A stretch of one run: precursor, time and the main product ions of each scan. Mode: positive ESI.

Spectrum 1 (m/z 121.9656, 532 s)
(121.965 100.0)
(122.073 16.6)
(122.098 38.0)

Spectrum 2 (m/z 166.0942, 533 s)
(84.045 4.2)
(107.061 3.9)
(124.086 53.4)
(125.074 8.9)
(126.076 1.7)
(148.088 5.1)
(166.098 100.0)

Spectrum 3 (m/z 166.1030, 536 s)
(83.063 3.7)
(84.045 8.8)
(123.093 4.1)
(124.087 100.0)
(125.077 11.4)
(148.087 7.2)
(149.086 6.3)
(150.067 3.1)

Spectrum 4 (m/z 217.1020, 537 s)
(80.948 11.9)
(87.978 4.9)
(135.078 5.9)
(175.091 5.3)
(217.103 100.0)

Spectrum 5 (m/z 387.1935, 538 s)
(80.946 18.1)
(90.977 22.8)
(155.078 19.7)
(170.168 22.0)
(184.891 37.0)
(188.069 26.8)
(197.089 24.4)
(204.971 28.3)
(252.835 22.0)
(253.133 21.2)
(255.126 19.7)
(260.000 18.1)
(317.138 25.2)
(327.178 21.2)
(341.194 64.5)
(342.191 18.9)
(385.260 73.2)
(385.291 100.0)

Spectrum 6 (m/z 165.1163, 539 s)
(79.051 4.4)
(83.058 11.9)
(84.041 3.9)
(107.064 5.2)
(107.085 6.3)
(108.063 3.9)
(117.054 5.0)
(118.968 4.3)
(123.093 10.2)
(123.939 3.7)
(124.087 100.0)
(125.069 9.8)
(144.029 3.7)
(148.087 40.2)
(165.114 76.5)

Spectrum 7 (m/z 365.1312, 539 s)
(90.978 10.4)
(129.016 1.6)
(149.133 1.7)
(158.963 3.6)
(165.051 2.5)
(167.080 1.6)
(170.027 1.4)
(184.887 2.9)
(219.098 1.5)
(226.947 7.0)
(228.131 2.4)
(255.010 1.9)
(275.067 1.9)
(276.983 1.8)
(284.098 1.5)
(340.837 1.9)
(363.303 1.7)
(365.136 100.0)

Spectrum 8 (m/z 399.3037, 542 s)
(80.949 3.4)
(82.947 3.2)
(90.973 4.1)
(146.969 3.0)
(158.956 3.3)
(163.078 5.2)
(184.887 6.1)
(259.018 4.1)
(265.147 3.2)
(272.126 3.9)
(273.111 3.3)
(325.133 4.3)
(352.799 5.9)
(353.232 3.3)
(355.165 3.6)
(397.185 3.2)
(397.357 3.4)
(399.308 100.0)

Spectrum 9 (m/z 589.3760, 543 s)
(87.046 7.7)
(99.077 3.6)
(120.050 4.2)
(203.116 4.4)
(216.922 5.8)
(226.947 4.3)
(251.133 3.6)
(254.041 4.0)
(263.960 4.6)
(271.213 3.3)
(337.109 4.2)
(345.240 4.8)
(368.945 3.6)
(394.754 3.5)
(586.444 4.9)
(587.292 3.9)
(587.469 7.5)
(587.549 100.0)

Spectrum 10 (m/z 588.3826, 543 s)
(81.031 67.9)
(90.977 52.8)
(101.069 84.9)
(169.035 50.9)
(170.035 83.0)
(190.901 49.1)
(195.973 86.8)
(203.129 52.8)
(338.105 49.1)
(363.995 56.6)
(377.179 64.1)
(386.963 100.0)
(416.214 69.8)
(499.477 50.9)
(520.472 50.9)
(574.366 66.0)
(586.309 56.6)
(586.381 66.0)

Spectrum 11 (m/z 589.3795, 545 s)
(81.071 3.5)
(147.017 5.0)
(184.890 4.6)
(215.143 3.6)
(215.171 5.6)
(216.924 6.8)
(226.954 4.6)
(235.960 4.4)
(246.112 4.1)
(257.077 3.9)
(263.072 4.7)
(352.904 3.6)
(391.891 4.7)
(452.780 3.6)
(494.900 4.4)
(496.886 4.1)
(532.694 4.4)
(587.550 100.0)

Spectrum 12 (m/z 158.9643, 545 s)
(90.035 6.5)
(90.976 100.0)
(117.962 7.6)

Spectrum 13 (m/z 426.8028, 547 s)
(90.977 40.3)
(95.077 15.5)
(124.107 13.7)
(127.149 12.9)
(149.097 27.5)
(153.096 13.7)
(163.110 13.3)
(165.090 100.0)
(173.134 15.0)
(177.088 17.6)
(181.993 12.9)
(184.892 17.2)
(201.128 18.5)
(308.015 12.9)
(378.907 13.7)
(407.210 19.7)
(425.211 23.6)
(425.243 24.0)

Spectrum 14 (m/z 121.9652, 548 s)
(80.946 9.9)
(83.061 8.5)
(121.965 100.0)

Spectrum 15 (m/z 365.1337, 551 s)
(82.945 1.7)
(90.977 13.1)
(147.015 1.8)
(158.941 2.6)
(158.963 6.9)
(183.054 1.4)
(184.895 1.9)
(226.948 4.8)
(230.984 2.1)
(243.101 2.0)
(244.966 1.4)
(294.970 1.4)
(295.086 1.4)
(295.116 1.9)
(300.990 1.4)
(307.143 1.5)
(363.183 3.8)
(365.135 100.0)

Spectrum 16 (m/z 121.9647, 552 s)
(83.061 4.1)
(105.042 6.6)
(121.966 100.0)

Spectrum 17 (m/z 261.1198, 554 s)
(90.973 98.1)
(118.060 37.7)
(124.087 100.0)
(126.027 34.0)
(134.096 47.2)
(148.091 60.3)
(175.094 49.0)
(192.929 39.6)
(204.013 54.7)
(221.137 43.4)
(258.910 37.7)
(259.114 37.7)

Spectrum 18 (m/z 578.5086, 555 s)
(87.043 33.5)
(175.036 23.4)
(184.888 31.0)
(203.134 20.3)
(205.086 19.6)
(229.146 38.0)
(233.020 25.3)
(235.964 24.0)
(295.897 30.4)
(354.873 19.6)
(414.971 23.4)
(575.391 51.3)
(575.454 21.5)
(575.852 23.4)
(576.343 19.6)
(576.433 20.3)
(576.491 100.0)
(576.886 24.7)

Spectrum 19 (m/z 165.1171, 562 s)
(81.043 4.0)
(83.062 4.3)
(122.057 3.2)
(122.094 3.3)
(124.087 100.0)
(125.085 19.0)
(148.088 26.9)
(149.094 4.2)
(165.114 60.6)

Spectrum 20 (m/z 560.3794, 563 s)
(135.002 100.0)
(148.011 65.9)
(157.086 70.4)
(158.960 95.5)
(165.143 63.6)
(191.020 75.0)
(200.960 68.2)
(226.950 75.0)
(264.268 97.8)
(322.044 72.7)
(326.872 88.6)
(337.100 68.2)
(364.874 63.6)
(394.108 65.9)
(402.746 61.3)
(517.309 81.8)
(558.245 63.6)
(558.427 77.3)

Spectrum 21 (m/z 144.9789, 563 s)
(121.965 100.0)
(123.964 3.0)
(131.961 12.4)
(144.982 27.3)

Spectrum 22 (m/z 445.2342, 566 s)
(90.978 8.8)
(102.052 3.0)
(120.080 3.7)
(147.015 3.3)
(195.966 5.0)
(212.049 2.9)
(244.018 3.0)
(281.123 3.4)
(295.185 2.8)
(318.004 2.9)
(331.952 6.8)
(332.962 2.8)
(389.159 4.1)
(399.231 6.4)
(432.058 3.6)
(443.226 4.5)
(443.337 48.0)
(445.237 100.0)

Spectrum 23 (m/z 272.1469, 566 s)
(124.082 7.2)
(132.988 10.2)
(135.004 15.3)
(147.076 6.0)
(148.087 28.2)
(149.071 8.1)
(160.960 7.2)
(203.082 6.0)
(213.118 7.8)
(213.143 12.9)
(227.985 5.1)
(230.141 37.2)
(230.257 10.2)
(231.132 11.1)
(268.971 6.9)
(270.163 6.3)
(270.277 36.6)
(272.149 100.0)

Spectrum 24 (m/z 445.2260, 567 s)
(89.052 5.7)
(97.065 5.3)
(151.986 5.5)
(179.099 6.9)
(187.034 5.9)
(313.077 7.3)
(331.944 8.7)
(345.171 6.9)
(351.212 5.3)
(377.026 6.9)
(377.075 6.7)
(389.170 17.7)
(390.158 5.5)
(397.178 6.5)
(414.158 6.1)
(428.233 6.1)
(443.222 22.3)
(443.333 100.0)

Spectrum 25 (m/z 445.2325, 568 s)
(123.043 6.5)
(135.087 4.4)
(141.127 4.7)
(193.175 4.6)
(206.896 4.2)
(231.036 6.0)
(238.039 5.0)
(259.032 4.4)
(263.955 4.7)
(291.139 4.4)
(311.095 4.0)
(359.262 4.2)
(361.169 4.0)
(399.241 5.4)
(443.187 8.4)
(443.221 9.7)
(443.334 53.9)
(445.237 100.0)

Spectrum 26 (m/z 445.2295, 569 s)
(101.070 6.9)
(123.039 5.7)
(127.078 7.1)
(159.020 5.3)
(173.074 5.1)
(179.069 15.4)
(207.131 5.1)
(237.147 6.0)
(263.964 5.7)
(317.105 5.1)
(333.103 10.5)
(371.159 9.0)
(389.177 8.2)
(399.233 8.3)
(442.951 7.4)
(443.172 5.1)
(443.336 100.0)
(445.233 92.9)

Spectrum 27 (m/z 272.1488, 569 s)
(90.978 6.9)
(97.102 5.6)
(124.087 8.7)
(135.002 15.6)
(146.908 6.4)
(148.083 20.5)
(149.137 7.2)
(188.086 7.2)
(189.098 5.4)
(197.073 6.4)
(213.115 6.2)
(228.071 5.6)
(230.141 50.0)
(231.140 19.0)
(232.100 7.2)
(232.148 5.4)
(270.279 21.5)
(272.151 100.0)

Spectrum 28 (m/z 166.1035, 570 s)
(84.044 5.0)
(107.055 3.6)
(124.087 100.0)
(125.081 9.7)
(148.087 7.4)
(149.077 6.0)

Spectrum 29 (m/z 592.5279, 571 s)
(121.104 8.5)
(147.982 9.3)
(195.964 11.2)
(235.964 9.3)
(241.042 8.3)
(248.942 7.8)
(255.927 10.7)
(475.888 9.8)
(504.924 10.0)
(550.964 12.0)
(573.303 7.8)
(589.378 13.2)
(589.549 24.4)
(590.068 7.8)
(590.391 16.6)
(590.513 42.7)
(590.560 9.8)
(592.525 100.0)

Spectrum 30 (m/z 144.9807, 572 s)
(121.966 100.0)
(122.967 4.0)
(123.964 8.5)
(131.962 11.4)
(144.981 25.0)

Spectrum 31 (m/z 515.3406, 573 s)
(101.115 48.1)
(177.113 53.8)
(226.102 53.8)
(231.131 73.1)
(238.056 59.6)
(247.731 59.6)
(263.957 100.0)
(265.921 61.5)
(278.891 65.4)
(318.921 82.7)
(337.116 76.9)
(351.918 51.9)
(368.951 53.8)
(406.944 65.4)
(416.369 73.1)
(513.229 73.1)
(513.335 84.6)
(513.404 67.3)

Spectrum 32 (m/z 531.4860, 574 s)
(90.977 13.2)
(158.960 7.2)
(159.115 3.8)
(200.878 3.9)
(226.954 26.1)
(234.148 3.6)
(244.018 3.6)
(258.016 3.6)
(287.161 3.5)
(309.018 4.2)
(337.111 3.5)
(397.025 3.5)
(436.929 3.6)
(485.964 3.9)
(528.538 4.3)
(529.337 6.0)
(529.375 4.7)
(531.487 100.0)

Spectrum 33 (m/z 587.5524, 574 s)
(101.074 5.9)
(165.112 5.1)
(197.067 6.0)
(226.952 14.5)
(235.163 6.4)
(295.192 8.7)
(305.871 6.0)
(324.302 5.5)
(340.974 5.7)
(357.134 5.5)
(371.198 8.2)
(378.876 6.0)
(386.973 7.8)
(474.002 5.1)
(476.293 9.0)
(585.395 5.5)
(585.609 7.1)
(587.547 100.0)

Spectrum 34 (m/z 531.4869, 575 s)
(90.977 4.6)
(101.074 1.8)
(115.079 2.2)
(153.049 2.4)
(181.120 1.9)
(203.057 2.2)
(208.898 1.8)
(226.952 17.6)
(332.056 2.0)
(338.308 2.6)
(394.104 2.6)
(436.942 2.7)
(466.309 1.7)
(510.510 2.2)
(528.502 1.8)
(529.381 2.1)
(529.451 3.1)
(531.486 100.0)

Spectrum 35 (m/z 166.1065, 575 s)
(84.045 4.5)
(85.043 3.2)
(107.059 4.8)
(124.086 100.0)
(125.086 6.5)
(126.082 4.3)
(148.085 5.4)
(149.023 4.3)
(150.070 4.6)

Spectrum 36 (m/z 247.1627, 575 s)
(80.946 5.5)
(83.053 3.5)
(124.087 100.0)
(125.095 3.4)
(148.085 10.1)
(160.959 3.8)
(165.111 4.2)
(169.085 3.1)
(189.111 3.5)
(206.139 7.8)
(245.152 3.8)
(247.167 22.1)

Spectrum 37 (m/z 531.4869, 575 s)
(90.977 2.1)
(158.961 3.1)
(191.025 1.4)
(191.185 1.3)
(195.093 1.5)
(195.973 1.8)
(226.952 13.0)
(235.964 1.4)
(263.952 1.5)
(312.951 1.8)
(340.964 1.8)
(368.954 1.4)
(386.950 1.7)
(387.835 1.3)
(436.932 1.9)
(468.905 1.4)
(529.393 1.9)
(531.485 100.0)

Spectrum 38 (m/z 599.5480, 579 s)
(87.042 19.7)
(90.978 21.4)
(158.967 29.8)
(177.115 12.7)
(191.029 11.0)
(226.951 34.4)
(235.964 65.2)
(263.956 29.8)
(300.955 11.0)
(362.928 26.8)
(368.959 23.1)
(386.949 15.7)
(411.201 12.4)
(430.924 13.4)
(504.929 22.4)
(596.599 11.4)
(597.292 16.1)
(599.545 100.0)

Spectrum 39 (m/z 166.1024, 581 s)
(83.060 6.0)
(84.043 5.8)
(107.061 4.1)
(124.087 100.0)
(125.072 11.8)
(148.086 12.6)
(150.068 3.5)

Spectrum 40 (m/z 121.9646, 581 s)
(83.060 5.6)
(105.072 5.6)
(120.080 8.1)
(121.966 100.0)

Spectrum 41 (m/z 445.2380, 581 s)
(101.070 4.9)
(115.067 5.5)
(123.042 8.4)
(123.122 4.4)
(155.103 4.4)
(218.056 6.1)
(226.950 4.4)
(259.038 6.1)
(289.113 6.7)
(295.151 5.0)
(313.907 5.0)
(361.214 5.8)
(400.236 7.0)
(402.089 5.2)
(429.293 5.6)
(443.226 7.8)
(443.335 60.4)
(445.235 100.0)

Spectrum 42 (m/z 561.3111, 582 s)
(87.978 9.9)
(137.052 6.1)
(158.965 16.8)
(282.277 7.3)
(321.162 5.9)
(337.113 6.7)
(449.250 8.1)
(469.316 5.9)
(503.221 6.1)
(515.200 6.9)
(515.316 7.3)
(520.050 9.3)
(558.361 11.3)
(558.459 9.3)
(558.976 9.3)
(559.269 7.7)
(559.383 100.0)
(559.513 55.3)

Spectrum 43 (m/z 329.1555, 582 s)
(80.948 4.8)
(90.978 16.3)
(123.040 4.5)
(124.079 4.3)
(149.064 16.0)
(155.018 5.3)
(159.000 5.7)
(169.988 5.0)
(181.080 4.6)
(183.066 9.5)
(197.052 5.5)
(197.074 5.9)
(239.080 5.3)
(283.150 10.7)
(327.143 7.2)
(327.175 5.3)
(327.299 5.3)
(329.156 100.0)

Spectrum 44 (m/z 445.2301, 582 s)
(108.845 3.9)
(128.953 4.6)
(162.099 4.2)
(182.072 3.9)
(203.088 4.3)
(226.941 4.4)
(234.027 6.4)
(343.169 4.0)
(345.181 5.1)
(381.049 3.9)
(389.161 4.0)
(399.190 5.1)
(399.244 10.8)
(400.235 7.7)
(443.228 4.3)
(443.287 7.8)
(443.333 60.2)
(445.234 100.0)

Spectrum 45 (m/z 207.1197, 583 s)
(83.059 5.9)
(110.058 5.1)
(122.093 6.1)
(131.060 6.9)
(138.063 5.4)
(148.085 7.4)
(150.063 4.6)
(160.069 5.6)
(163.122 6.6)
(165.077 4.6)
(165.115 72.5)
(166.098 18.1)
(207.122 100.0)

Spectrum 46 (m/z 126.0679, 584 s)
(84.081 7.2)
(85.041 9.1)
(97.079 5.9)
(107.061 5.2)
(115.963 5.2)
(124.069 5.2)
(126.066 100.0)

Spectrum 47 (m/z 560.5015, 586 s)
(90.976 96.9)
(136.048 53.1)
(170.030 62.5)
(175.125 54.7)
(195.216 43.8)
(226.947 100.0)
(264.269 87.5)
(293.899 48.4)
(295.902 48.4)
(299.055 65.6)
(310.320 87.5)
(333.167 48.4)
(349.043 50.0)
(362.023 43.8)
(387.977 43.8)
(515.338 75.0)
(516.331 56.3)
(558.564 48.4)

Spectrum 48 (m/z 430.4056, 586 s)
(88.072 8.8)
(90.977 63.0)
(119.088 7.9)
(158.962 13.8)
(166.100 7.9)
(189.046 9.0)
(210.083 11.9)
(216.925 12.7)
(226.951 100.0)
(294.933 12.1)
(343.125 9.3)
(359.151 8.2)
(365.144 16.7)
(415.316 9.3)
(425.695 8.8)
(428.260 15.3)
(428.309 24.9)
(430.408 67.8)

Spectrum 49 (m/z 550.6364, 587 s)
(87.045 64.0)
(90.980 68.0)
(148.002 58.0)
(203.128 52.0)
(213.981 84.0)
(227.096 76.0)
(233.031 54.0)
(251.123 58.0)
(296.337 52.0)
(298.348 100.0)
(319.211 52.0)
(332.174 54.0)
(384.951 64.0)
(399.195 58.0)
(482.952 54.0)
(491.258 66.0)
(501.557 54.0)
(547.417 52.0)

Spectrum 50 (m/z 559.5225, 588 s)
(87.044 100.0)
(101.070 37.0)
(137.058 34.8)
(226.956 57.6)
(233.022 63.0)
(253.056 35.9)
(270.973 42.4)
(294.942 37.0)
(305.133 47.8)
(331.157 41.3)
(384.044 35.9)
(400.023 39.1)
(418.419 40.2)
(425.840 41.3)
(515.325 38.0)
(516.334 58.7)
(555.263 37.0)
(556.465 35.9)

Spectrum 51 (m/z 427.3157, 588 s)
(90.977 100.0)
(135.005 20.9)
(172.173 14.3)
(180.076 17.6)
(217.121 13.7)
(226.956 48.3)
(230.988 18.1)
(250.153 17.6)
(255.120 33.5)
(312.130 13.7)
(360.988 13.2)
(369.012 14.8)
(420.888 14.8)
(424.455 64.8)
(425.213 70.8)
(425.246 39.6)
(425.323 19.2)
(425.456 65.4)

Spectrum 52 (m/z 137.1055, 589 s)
(95.059 11.6)
(137.107 100.0)

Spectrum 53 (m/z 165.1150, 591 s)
(83.060 8.2)
(107.059 7.6)
(124.088 100.0)
(125.071 4.2)
(147.093 9.0)
(148.087 11.4)
(165.114 47.7)

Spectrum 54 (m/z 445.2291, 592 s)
(90.977 8.1)
(152.008 8.1)
(171.025 8.7)
(179.072 12.2)
(179.105 8.1)
(197.077 8.7)
(263.959 11.4)
(276.949 8.1)
(333.105 9.5)
(335.128 8.7)
(344.200 9.2)
(357.192 10.3)
(389.168 13.8)
(399.214 14.9)
(399.933 19.5)
(443.229 20.9)
(443.297 17.4)
(443.336 100.0)

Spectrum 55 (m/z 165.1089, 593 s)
(123.092 7.8)
(124.087 100.0)
(136.089 4.4)
(138.102 3.4)
(148.087 13.7)
(165.112 51.5)

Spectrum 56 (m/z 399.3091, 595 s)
(90.976 4.7)
(101.072 7.7)
(125.098 4.5)
(137.069 6.3)
(163.001 5.0)
(180.068 3.9)
(191.019 4.8)
(195.971 3.9)
(205.081 5.2)
(226.954 5.8)
(255.116 3.7)
(260.998 5.2)
(284.804 5.6)
(329.090 4.2)
(353.245 3.9)
(397.213 4.4)
(397.295 6.8)
(399.310 100.0)

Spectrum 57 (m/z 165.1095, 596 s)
(83.061 7.2)
(84.029 6.6)
(84.046 7.7)
(106.064 3.7)
(107.063 6.5)
(108.049 3.7)
(124.087 100.0)
(125.077 10.7)
(148.090 16.7)
(160.954 4.1)

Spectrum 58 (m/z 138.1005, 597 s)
(96.080 5.5)
(138.101 100.0)

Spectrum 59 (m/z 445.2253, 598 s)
(179.071 11.2)
(195.972 13.2)
(226.952 8.7)
(233.024 9.4)
(238.142 7.9)
(242.927 7.4)
(269.135 7.4)
(331.941 16.6)
(333.108 13.7)
(337.171 7.9)
(375.295 8.9)
(389.053 7.9)
(389.169 13.4)
(399.238 21.6)
(441.304 8.9)
(443.224 19.4)
(443.292 25.3)
(443.337 100.0)

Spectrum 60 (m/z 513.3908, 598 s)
(95.087 52.4)
(123.038 65.6)
(147.042 80.3)
(152.073 50.8)
(195.967 80.3)
(233.028 62.3)
(331.945 78.7)
(332.939 55.8)
(375.084 62.3)
(423.237 68.8)
(423.933 52.4)
(469.308 60.6)
(487.264 49.2)
(510.375 83.6)
(510.522 49.2)
(511.245 100.0)
(511.286 55.8)
(513.395 60.6)

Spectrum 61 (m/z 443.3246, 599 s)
(102.080 43.0)
(119.081 36.5)
(121.062 34.4)
(123.041 53.8)
(163.071 36.5)
(170.034 57.0)
(197.072 34.4)
(215.129 35.5)
(226.952 52.7)
(315.187 41.9)
(322.354 37.6)
(343.169 45.2)
(345.196 34.4)
(346.215 33.3)
(375.024 34.4)
(399.240 100.0)
(441.205 37.6)
(441.363 63.4)

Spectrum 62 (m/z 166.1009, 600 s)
(82.011 3.4)
(83.058 4.2)
(124.087 100.0)
(125.079 7.1)
(148.088 14.1)

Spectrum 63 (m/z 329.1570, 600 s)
(80.946 7.7)
(87.980 13.2)
(90.979 21.8)
(137.063 15.5)
(149.060 29.5)
(158.964 19.5)
(173.052 8.0)
(175.153 7.5)
(181.081 7.5)
(207.122 10.0)
(217.151 7.2)
(240.087 7.7)
(259.005 8.3)
(283.162 10.3)
(298.096 8.9)
(327.181 19.2)
(327.221 7.2)
(329.157 100.0)

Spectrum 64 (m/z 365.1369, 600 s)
(90.977 8.1)
(158.964 10.4)
(160.972 1.2)
(163.011 1.8)
(207.139 1.4)
(226.814 1.5)
(226.855 1.4)
(226.952 5.1)
(228.950 1.4)
(235.127 1.3)
(243.096 1.4)
(252.874 1.2)
(266.143 1.1)
(295.162 1.1)
(305.176 1.1)
(362.783 1.1)
(363.178 1.1)
(365.136 100.0)

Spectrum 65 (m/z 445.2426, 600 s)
(80.947 5.4)
(182.120 6.3)
(195.970 9.9)
(213.978 11.6)
(231.052 6.9)
(255.091 5.0)
(259.034 6.0)
(263.960 14.6)
(281.994 4.8)
(307.007 5.0)
(307.968 5.4)
(315.113 5.2)
(389.165 12.3)
(399.240 15.3)
(399.924 5.6)
(443.211 16.6)
(443.334 57.7)
(445.240 100.0)

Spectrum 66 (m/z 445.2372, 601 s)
(104.007 5.9)
(219.102 7.6)
(226.946 8.9)
(234.031 8.7)
(255.053 7.4)
(259.035 8.5)
(259.097 6.1)
(311.143 5.9)
(315.098 7.2)
(341.197 6.8)
(389.158 5.9)
(391.311 6.1)
(399.231 6.1)
(399.935 11.8)
(424.412 6.1)
(443.164 6.8)
(443.332 59.8)
(445.239 100.0)

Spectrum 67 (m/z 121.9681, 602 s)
(106.066 7.2)
(121.967 100.0)

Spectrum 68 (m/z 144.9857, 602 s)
(121.965 100.0)
(123.964 4.3)
(131.962 13.1)
(144.982 32.3)

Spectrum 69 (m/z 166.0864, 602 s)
(124.087 100.0)
(125.072 12.4)
(148.083 3.8)

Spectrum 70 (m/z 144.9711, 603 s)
(85.038 3.2)
(121.966 100.0)
(123.967 5.2)
(131.961 11.6)

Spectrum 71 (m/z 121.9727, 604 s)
(118.816 100.0)

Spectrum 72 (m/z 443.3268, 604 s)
(110.041 36.2)
(113.051 36.2)
(159.024 48.7)
(175.032 42.5)
(195.969 55.0)
(258.995 33.7)
(259.041 41.3)
(259.936 32.5)
(315.095 37.5)
(331.947 38.7)
(342.044 40.0)
(367.083 35.0)
(389.171 40.0)
(397.248 50.0)
(399.236 100.0)
(404.114 37.5)
(441.126 37.5)
(441.229 45.0)

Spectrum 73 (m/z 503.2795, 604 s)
(101.070 4.6)
(112.005 5.6)
(122.980 4.6)
(161.010 5.3)
(164.122 5.0)
(187.002 5.3)
(197.001 5.6)
(213.120 4.8)
(255.128 4.8)
(263.968 6.1)
(296.062 4.8)
(298.964 7.3)
(311.181 7.5)
(365.138 9.1)
(457.279 15.3)
(501.267 9.6)
(501.351 19.4)
(503.280 100.0)

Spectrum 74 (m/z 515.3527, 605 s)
(99.045 7.4)
(147.012 4.6)
(184.889 4.6)
(196.188 5.4)
(205.054 9.8)
(256.267 5.2)
(295.159 5.6)
(312.013 4.6)
(313.160 5.0)
(337.103 4.4)
(353.173 4.6)
(365.061 5.0)
(418.224 6.8)
(469.306 5.8)
(499.514 5.4)
(512.380 6.2)
(513.337 6.0)
(515.353 100.0)

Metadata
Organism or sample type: Homo sapiens
Instrument: impact
Sample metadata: extract: ethanol-water (9:1); method: C18 reverse phase, ESI positive, Maxis Impact HD; clinical group: healthy; time: day 18; material: feces
Dataset: Malawi Legume Study
